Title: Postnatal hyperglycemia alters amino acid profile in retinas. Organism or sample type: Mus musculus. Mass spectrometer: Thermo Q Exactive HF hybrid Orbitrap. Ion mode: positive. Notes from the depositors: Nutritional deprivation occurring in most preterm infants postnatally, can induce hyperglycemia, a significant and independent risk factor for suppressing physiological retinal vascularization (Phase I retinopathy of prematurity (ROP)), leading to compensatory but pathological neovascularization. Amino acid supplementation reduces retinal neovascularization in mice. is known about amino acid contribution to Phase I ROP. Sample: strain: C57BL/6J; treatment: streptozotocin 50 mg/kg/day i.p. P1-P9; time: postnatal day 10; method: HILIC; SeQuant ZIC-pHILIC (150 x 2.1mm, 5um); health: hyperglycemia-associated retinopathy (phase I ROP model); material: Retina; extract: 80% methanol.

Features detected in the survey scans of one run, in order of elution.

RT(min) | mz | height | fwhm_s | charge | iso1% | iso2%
7.59 | 88.0762 | 2.8e5 | 6 | - | - | -
7.59 | 388.1348 | 2.4e5 | 15 | - | - | -
7.59 | 204.3330 | 1.5e5 | 18 | - | - | -
7.59 | 136.0621 | 1.1e5 | 90 | - | - | -
7.59 | 204.3254 | 8.6e4 | 14 | - | - | -
7.59 | 461.6213 | 7.8e4 | 36 | - | - | -
7.59 | 146.0528 | 7.4e4 | 15 | - | - | -
7.59 | 157.0788 | 6.6e4 | 11 | - | - | -
7.59 | 576.1280 | 5.3e4 | 21 | - | - | -
7.61 | 160.0967 | 2.2e5 | 21 | - | - | -
7.61 | 480.1758 | 1.7e5 | 24 | - | - | -
7.61 | 203.9118 | 1.5e5 | 18 | - | - | -
7.61 | 126.0550 | 1.4e5 | 11 | - | - | -
7.61 | 206.1018 | 1.3e5 | 11 | - | - | -
7.61 | 117.0742 | 1.3e5 | 10 | - | - | -
7.61 | 174.0760 | 1.2e5 | 14 | - | - | -
7.61 | 268.9280 | 9.8e4 | 18 | - | - | -
7.61 | 130.0232 | 8.7e4 | 12 | - | - | -
7.61 | 115.4035 | 7.6e4 | 11 | - | - | -
7.61 | 269.2458 | 6.9e4 | 21 | - | - | -
7.61 | 537.3960 | 3.9e4 | 10 | - | - | -
7.64 | 507.1868 | 4.3e5 | 15 | 1 | 24 | -
7.64 | 119.0354 | 3.7e5 | 18 | - | - | -
7.64 | 136.9877 | 1.9e5 | 22 | - | - | -
7.64 | 137.1043 | 1.8e5 | 18 | - | - | -
7.64 | 203.9655 | 1.7e5 | 17 | - | - | -
7.64 | 136.9592 | 1.2e5 | 14 | - | - | -
7.64 | 117.1026 | 9.8e4 | 11 | - | - | -
7.64 | 137.1617 | 9.2e4 | 15 | - | - | -
7.64 | 904.7804 | 8.8e4 | 34 | - | - | -
7.64 | 137.4893 | 5.6e4 | 14 | - | - | -
7.64 | 137.1570 | 5.1e4 | 8 | - | - | -
7.66 | 204.9321 | 1.3e5 | 16 | - | - | -
7.66 | 203.3235 | 1.1e5 | 18 | - | - | -
7.66 | 353.4261 | 1.0e5 | 22 | - | - | -
7.66 | 204.9267 | 1.0e5 | 17 | - | - | -
7.66 | 88.3559 | 8.2e4 | 19 | - | - | -
7.66 | 133.8414 | 8.1e4 | 21 | - | - | -
7.66 | 88.3565 | 5.9e4 | 18 | - | - | -
7.66 | 69.8122 | 5.0e4 | 22 | - | - | -
